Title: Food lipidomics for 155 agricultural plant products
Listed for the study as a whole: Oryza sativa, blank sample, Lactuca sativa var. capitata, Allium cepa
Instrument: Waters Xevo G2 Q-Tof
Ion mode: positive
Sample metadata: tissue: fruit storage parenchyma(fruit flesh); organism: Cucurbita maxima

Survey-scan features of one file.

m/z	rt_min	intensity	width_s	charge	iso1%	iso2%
188.956	12.97	9.3e2	2	-	-	-
690.523	12.97	2.7e2	3	-	-	-
170.127	12.97	7.0e2	2	-	-	-
167.011	12.99	3.1e2	2	-	-	-
207.152	13.01	3.3e2	2	-	-	-
182.988	13.01	3.2e2	2	-	-	-
689.504	13.02	3.0e2	2	-	-	-
205.077	13.02	2.5e2	1	-	-	-
241.201	13.04	2.7e2	2	-	-	-
167.012	13.04	2.6e2	2	-	-	-
689.470	13.04	3.7e2	2	-	-	-
155.973	13.04	3.0e2	1	-	-	-
197.000	13.05	6.0e2	5	-	-	-
182.982	13.05	3.8e2	3	-	-	-
575.494	13.05	3.6e2	2	-	-	-
170.130	13.06	6.8e2	7	-	-	-
200.059	13.07	7.3e2	3	-	-	-
181.029	13.07	3.8e2	1	-	-	-
186.045	13.07	3.6e2	6	-	-	-
710.470	13.08	3.1e2	4	-	-	-
188.956	13.09	8.0e2	2	-	-	-
688.478	13.09	6.7e2	2	1	56	-
171.150	13.10	3.4e2	2	-	-	-
169.131	13.10	3.2e2	2	-	-	-
205.077	13.11	2.6e2	2	-	-	-
688.483	13.12	6.3e2	1	-	-	-
279.086	13.12	4.2e2	3	-	-	-
196.998	13.12	6.7e2	3	-	-	-
241.207	13.12	3.0e2	1	-	-	-
118.084	13.13	4.6e2	4	-	-	-
155.975	13.13	4.2e2	5	-	-	-
129.103	13.13	2.7e2	1	-	-	-
200.058	13.14	4.0e2	1	-	-	-
689.512	13.14	3.1e2	2	-	-	-
188.959	13.14	8.9e2	3	-	-	-
712.498	13.15	3.4e2	1	-	-	-
118.090	13.15	2.5e2	2	-	-	-
170.128	13.16	6.9e2	3	-	-	-
167.012	13.16	2.9e2	3	-	-	-
182.986	13.17	5.4e2	10	-	-	-
118.085	13.17	4.1e2	1	-	-	-
241.200	13.18	3.0e2	2	-	-	-
688.496	13.19	3.9e2	5	-	-	-
710.478	13.19	3.8e2	2	-	-	-
155.972	13.19	3.4e2	1	-	-	-
712.493	13.20	2.7e2	2	-	-	-
279.093	13.21	4.4e2	2	-	-	-
573.483	13.22	2.7e2	2	-	-	-
149.029	13.22	2.5e2	2	-	-	-
170.129	13.22	4.2e2	2	-	-	-
155.978	13.23	6.4e2	2	-	-	-
167.019	13.23	2.4e2	2	-	-	-
197.003	13.24	7.5e2	2	-	-	-
712.482	13.25	3.7e2	2	-	-	-
711.489	13.25	3.1e2	2	-	-	-
105.960	13.26	5.0e2	2	-	-	-
171.153	13.26	4.8e2	1	-	-	-
145.992	13.27	3.2e2	1	-	-	-
145.985	13.27	4.0e2	4	-	-	-
241.204	13.28	2.7e2	1	-	-	-
155.976	13.29	5.0e2	5	-	-	-
197.004	13.30	7.6e2	8	-	-	-
182.992	13.30	2.4e2	4	-	-	-
688.491	13.31	6.2e2	3	-	-	-
149.029	13.31	2.7e2	3	-	-	-
149.023	13.32	2.5e2	2	-	-	-
188.962	13.32	7.0e2	4	-	-	-
182.996	13.32	2.9e2	2	-	-	-
200.066	13.32	2.7e2	4	-	-	-
197.006	13.33	8.3e2	1	-	-	-
318.139	13.34	2.8e2	2	-	-	-
188.960	13.34	9.7e2	3	-	-	-
149.933	13.35	1.0e3	11	-	-	-
182.987	13.35	4.8e2	3	-	-	-
155.980	13.35	3.7e2	3	-	-	-
118.086	13.35	2.5e2	2	-	-	-
105.953	13.35	2.4e2	2	-	-	-
196.997	13.36	3.7e2	3	-	-	-
147.937	13.37	6.8e2	3	-	-	-
170.133	13.37	6.6e2	5	-	-	-
207.160	13.37	2.8e2	2	-	-	-
172.957	13.38	3.6e2	2	-	-	-
265.151	13.38	3.4e2	3	-	-	-
129.105	13.39	2.8e2	2	-	-	-
155.982	13.39	2.6e2	2	-	-	-
182.984	13.39	6.4e2	5	-	-	-
155.973	13.39	3.5e2	2	-	-	-
171.152	13.40	4.1e2	4	-	-	-
688.481	13.40	2.5e2	4	-	-	-
190.959	13.41	1.0e3	11	-	-	-
129.100	13.41	3.4e2	2	-	-	-
197.006	13.41	8.4e2	2	-	-	-
190.956	13.42	5.8e2	2	-	-	-
155.977	13.44	6.3e2	6	-	-	-
170.130	13.44	3.9e2	3	-	-	-
145.988	13.45	2.8e2	4	-	-	-
182.995	13.45	2.7e2	2	-	-	-
147.934	13.47	9.8e2	5	-	-	-
118.087	13.47	4.7e2	1	-	-	-
186.046	13.47	3.4e2	2	-	-	-
